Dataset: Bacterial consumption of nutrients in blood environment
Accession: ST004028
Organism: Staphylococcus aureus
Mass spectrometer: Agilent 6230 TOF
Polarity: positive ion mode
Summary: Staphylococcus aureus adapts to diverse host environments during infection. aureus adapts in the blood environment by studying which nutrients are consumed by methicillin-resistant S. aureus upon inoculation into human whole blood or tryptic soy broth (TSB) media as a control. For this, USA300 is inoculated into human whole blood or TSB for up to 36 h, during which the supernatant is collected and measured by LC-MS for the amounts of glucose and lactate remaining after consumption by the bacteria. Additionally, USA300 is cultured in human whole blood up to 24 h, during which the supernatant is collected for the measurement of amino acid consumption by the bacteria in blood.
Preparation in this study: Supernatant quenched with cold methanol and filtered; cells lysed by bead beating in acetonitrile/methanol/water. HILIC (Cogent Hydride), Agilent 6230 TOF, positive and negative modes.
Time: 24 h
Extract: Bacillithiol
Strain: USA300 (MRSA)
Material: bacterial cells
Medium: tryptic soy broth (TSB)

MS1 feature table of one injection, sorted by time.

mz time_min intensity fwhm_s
149.120 2.75 1.1e4 18
253.159 2.75 1.0e4 8
451.310 2.75 9.1e3 50
1047.544 2.75 7.2e3 23
756.299 2.75 6.6e3 5
566.554 2.75 6.0e3 10
137.064 2.76 3.3e4 10
186.081 2.76 2.1e4 13
261.095 2.76 1.6e4 11
482.189 2.76 8.4e3 10
327.133 2.76 7.6e3 12
483.268 2.76 7.1e3 9
403.213 2.76 6.5e3 23
412.162 2.76 6.0e3 19
731.486 2.78 4.8e4 60
467.189 2.78 1.6e4 4
568.121 2.78 1.5e4 11
120.048 2.78 1.4e4 9
974.554 2.78 1.2e4 15
590.104 2.78 1.1e4 19
176.142 2.78 8.7e3 39
304.043 2.78 8.1e3 20
966.587 2.78 7.9e3 10
319.140 2.78 6.1e3 11
924.015 2.78 5.9e3 45
325.155 2.80 4.9e4 9
523.135 2.80 3.5e4 9
988.569 2.80 3.1e4 19
302.045 2.80 2.3e4 23
303.165 2.80 1.2e4 7
151.125 2.80 8.5e3 26
944.606 2.80 8.1e3 8
906.527 2.80 7.8e3 9
226.123 2.80 6.3e3 33
780.607 2.80 6.1e3 5
443.175 2.81 1.2e4 23
581.092 2.81 1.2e4 19
411.171 2.81 1.1e4 7
542.244 2.81 7.4e3 8
1069.533 2.81 6.3e3 23
597.331 2.81 5.9e3 29
435.193 2.83 2.2e4 6
400.309 2.83 1.0e4 5
583.091 2.83 7.4e3 17
298.121 2.83 7.3e3 7
1046.523 2.83 6.8e3 18
57.070 2.83 5.9e3 9
323.142 2.85 1.9e4 13
473.177 2.85 6.0e3 16
479.196 2.86 1.8e4 16
529.221 2.86 1.3e4 13
641.375 2.86 6.1e3 12
133.119 2.88 2.9e4 13
565.541 2.88 1.9e4 14
307.168 2.88 7.1e3 11
346.063 2.90 1.1e4 17
247.112 2.90 6.9e3 10
479.296 2.90 6.8e3 14
454.214 2.90 6.4e3 13
403.218 2.90 6.0e3 8
382.143 2.91 2.0e4 12
410.189 2.91 1.3e4 14
415.150 2.91 7.8e3 7
244.196 2.91 7.6e3 52
397.220 2.91 7.4e3 9
451.210 2.91 6.4e3 14
829.275 2.93 9.3e3 26
431.235 2.93 6.3e3 19
541.317 2.93 6.1e3 19
306.088 2.95 2.0e4 10
575.411 2.95 7.6e3 21
371.234 2.95 6.9e3 18
341.258 2.96 8.3e3 4
373.206 2.96 6.3e3 5
166.106 2.96 5.8e3 9
372.198 2.98 2.5e4 12
347.115 2.98 1.2e4 10
364.131 2.98 6.9e3 7
98.060 3.00 1.9e4 10
479.286 3.00 7.5e3 14
879.283 3.00 6.1e3 125
178.135 3.00 6.0e3 11
750.301 3.01 1.2e4 235
540.323 3.01 1.2e4 174
397.224 3.01 8.0e3 44
508.234 3.01 6.5e3 21
319.246 3.01 5.9e3 24
295.145 3.03 4.9e4 9
506.205 3.03 4.2e4 14
925.398 3.03 1.8e4 245
565.370 3.03 1.3e4 25
679.444 3.03 8.4e3 118
447.104 3.03 7.8e3 14
327.126 3.03 7.3e3 9
851.261 3.03 6.2e3 12
845.565 3.05 4.2e4 9
306.154 3.05 3.9e4 6
471.191 3.05 3.7e4 7
785.504 3.05 3.0e4 8
541.248 3.05 2.1e4 238
